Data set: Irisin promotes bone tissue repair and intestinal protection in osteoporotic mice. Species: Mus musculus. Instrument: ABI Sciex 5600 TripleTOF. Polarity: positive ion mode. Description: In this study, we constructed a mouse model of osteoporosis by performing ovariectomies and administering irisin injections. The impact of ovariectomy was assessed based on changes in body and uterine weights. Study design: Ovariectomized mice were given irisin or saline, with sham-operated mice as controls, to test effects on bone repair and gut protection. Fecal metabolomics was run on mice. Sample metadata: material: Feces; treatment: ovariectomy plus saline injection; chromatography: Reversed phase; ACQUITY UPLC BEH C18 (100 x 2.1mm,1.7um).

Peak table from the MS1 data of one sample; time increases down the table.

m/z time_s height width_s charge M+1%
266.1252 98 2.0e6 5 - -
181.0973 98 1.9e6 20 - -
284.1609 98 1.4e6 27 - -
158.9614 98 1.2e6 24 - -
275.1390 98 1.1e6 7 - -
254.1615 98 1.8e6 6 - -
119.0858 98 1.1e6 39 - -
337.1510 98 9.6e5 7 - -
83.5364 98 9.1e5 11 - -
160.1333 100 7.6e6 7 1 8
217.1914 100 6.5e6 5 1 12
150.0552 100 4.7e6 5 - -
229.1550 100 3.6e6 39 - -
287.1427 100 1.8e6 7 - -
423.1977 100 4.5e6 13 1 21
154.0379 100 3.0e6 6 - -
154.0248 100 1.4e6 5 - -
309.1449 100 1.1e6 22 - -
228.1709 100 1.0e6 15 - -
299.1246 100 8.9e5 25 - -
225.1601 101 7.8e6 5 1 13
259.0929 101 3.3e6 6 - -
254.1027 101 3.0e6 7 - -
110.0352 101 2.6e6 12 - -
153.0474 101 1.6e6 4 - -
286.1767 101 1.5e6 9 - -
224.1284 101 1.4e6 30 - -
269.0884 102 3.6e6 7 - -
187.1443 102 2.8e6 5 - -
112.0760 102 1.2e6 9 - -
271.1406 102 1.0e6 10 - -
537.1696 102 1.0e6 4 - -
154.0499 102 6.8e6 7 - -
190.1440 102 5.3e6 5 - -
212.0921 102 2.6e6 15 - -
211.1080 102 2.6e6 15 - -
365.1926 102 2.4e6 11 - -
224.0782 102 2.0e6 6 - -
257.1137 102 2.0e6 11 - -
132.0979 102 1.7e6 4 - -
180.1021 102 1.1e6 10 - -
305.1501 102 1.1e6 6 - -
228.0506 102 9.5e5 8 - -
233.0672 102 9.3e5 4 - -
240.0871 103 5.4e6 8 1 14
351.1768 103 4.5e6 9 1 14
239.1030 103 3.7e6 7 - -
213.0873 103 3.3e6 9 - -
194.1177 103 2.7e6 22 - -
294.1813 103 2.4e6 7 - -
342.1665 103 2.2e6 7 - -
240.1234 103 1.5e6 8 - -
264.1350 103 1.2e6 3 - -
150.0915 103 1.2e6 7 - -
251.1505 103 1.2e6 8 - -
270.2181 103 1.1e6 4 - -
216.0329 103 1.1e6 4 - -
265.1914 103 9.8e5 11 - -
296.1249 103 9.0e5 13 - -
156.0292 103 8.9e5 7 - -
280.2026 104 6.7e6 5 1 18
196.1447 104 2.2e6 6 - -
160.0759 104 2.1e6 5 - -
216.1347 104 1.1e6 9 - -
245.1612 104 9.4e6 5 1 10
164.0933 104 2.1e6 5 - -
156.1077 104 1.9e6 5 - -
346.1980 104 1.9e6 7 - -
124.5918 104 1.1e6 4 - -
152.0708 105 5.5e6 6 - -
253.1188 105 3.1e6 9 - -
256.1773 105 3.0e6 6 - -
137.1074 105 2.4e6 8 - -
266.1502 105 1.9e6 8 - -
204.1138 105 1.8e6 5 - -
125.1076 105 1.2e6 5 - -
204.0871 106 1.0e7 7 1 8
662.7437 106 7.2e6 4 2 55
182.0927 106 7.1e6 5 1 11
245.1502 106 6.3e6 9 1 12
172.0607 106 5.8e6 9 - -
210.0765 106 4.3e6 9 - -
283.0877 106 3.7e6 4 - -
216.0871 106 2.5e6 15 - -
201.1474 106 2.5e6 5 - -
283.1296 106 1.8e6 11 - -
226.1190 106 1.6e6 15 - -
201.6394 106 1.3e6 4 - -
166.1207 106 1.3e6 4 - -
113.0600 106 1.1e6 27 - -
743.7703 106 1.1e6 5 2 83
183.6108 106 1.1e6 7 - -
259.1655 106 1.0e6 13 - -
179.1288 106 9.1e5 5 - -
266.1869 106 2.2e6 5 - -
283.1657 106 1.6e6 19 - -
280.0857 106 1.2e6 7 - -
304.1508 106 1.2e6 17 - -
129.0120 106 1.2e6 5 - -
142.1228 107 6.8e6 6 - -
214.1190 107 4.7e6 6 - -
298.1152 107 2.4e6 11 - -
110.5944 107 1.4e6 4 - -
238.0941 107 1.3e6 3 - -
198.1241 107 9.6e5 5 - -
196.0973 108 9.6e6 5 1 12
181.1262 108 1.8e6 5 - -
269.1138 108 1.6e6 15 - -
319.1660 108 9.3e5 5 - -
166.0729 108 5.6e6 5 - -
257.1322 108 3.8e6 5 - -
322.1879 108 1.2e6 5 - -
194.0814 108 1.0e6 15 - -
240.1711 108 9.7e5 3 - -
168.0294 108 9.2e5 18 - -
282.1204 109 7.1e6 5 - -
87.0446 109 4.8e6 9 - -
151.1231 109 2.9e6 13 - -
116.1073 109 1.1e6 6 - -
165.1024 109 9.0e5 9 - -
176.0963 110 2.7e6 4 - -
407.2032 110 1.8e6 14 - -
263.0967 110 1.5e6 4 - -
281.1137 110 1.3e6 15 - -
127.5969 110 1.1e6 5 - -
197.0924 110 9.4e5 18 - -
199.1444 110 8.8e6 13 1 14
377.1924 110 8.0e6 15 1 16
379.2080 110 5.5e6 7 1 16
288.1920 110 5.3e6 13 - -
224.0557 110 4.7e6 8 - -
318.2028 110 4.3e6 9 - -
310.1765 110 3.4e6 17 - -
177.1025 110 3.4e6 5 - -
169.1338 110 2.5e6 6 - -
426.1979 110 2.4e6 9 - -
174.1029 110 2.1e6 5 - -
228.1347 110 2.1e6 9 - -
300.1923 110 1.9e6 6 - -
232.0576 110 1.9e6 5 - -
167.0566 110 1.6e6 5 - -
193.0975 110 1.5e6 9 - -
320.1818 110 1.3e6 4 - -
362.1921 110 1.3e6 12 - -
238.1554 110 1.3e6 6 - -
303.1667 110 1.2e6 9 - -
328.1872 110 1.1e6 14 - -
375.1880 110 9.2e5 36 - -
440.2141 110 9.1e5 12 - -
231.1455 111 8.2e6 5 - -
117.0549 111 7.7e6 5 - -
243.1342 111 7.1e6 9 - -
279.1015 111 4.0e6 5 - -
318.1664 111 3.5e6 14 - -
150.0775 111 3.4e6 5 - -
173.1650 111 3.1e6 4 - -
273.1449 111 3.0e6 19 - -
348.1770 111 2.1e6 7 - -
170.5445 111 2.0e6 5 - -
172.0970 111 2.0e6 13 - -
182.0524 111 1.9e6 5 - -
283.1041 111 1.6e6 5 - -
316.1871 111 1.5e6 18 - -
225.0873 111 1.3e6 5 - -
234.1340 111 1.2e6 18 - -
480.2562 111 1.1e6 5 - -
333.1660 111 1.1e6 47 - -
226.0713 111 1.1e6 11 - -
331.1979 111 1.1e6 9 - -
317.1822 111 1.0e6 31 - -
334.1974 111 1.0e6 7 - -
263.1178 111 1.0e6 4 - -
207.1131 111 9.8e5 15 - -
270.1337 111 9.7e5 6 - -
243.0979 112 1.0e7 5 1 11
181.1336 112 7.5e6 6 - -
81.0341 112 5.6e6 5 - -
209.1287 112 5.5e6 7 - -
88.1126 112 3.8e6 5 - -
272.1609 112 3.3e6 15 - -
268.1657 112 1.6e6 7 - -
485.1882 112 1.4e6 3 - -
292.1658 112 1.2e6 7 - -
315.1556 112 1.2e6 31 - -
128.0475 112 1.1e6 3 - -
170.1290 112 1.1e6 5 - -
325.1400 112 9.7e5 12 - -
99.0445 112 9.5e6 9 - -
165.1388 112 2.4e6 24 - -
275.1968 112 2.1e6 7 - -
139.0754 112 1.7e6 7 - -
243.0503 112 1.4e6 6 - -
355.1359 112 1.4e6 4 - -
230.1136 112 1.4e6 4 - -
345.1773 112 1.2e6 5 - -
290.8278 112 1.1e6 3 - -
359.1817 112 1.1e6 16 - -
301.1399 112 1.0e6 38 - -
311.1607 112 9.4e5 62 - -
285.1811 113 3.2e6 9 - -
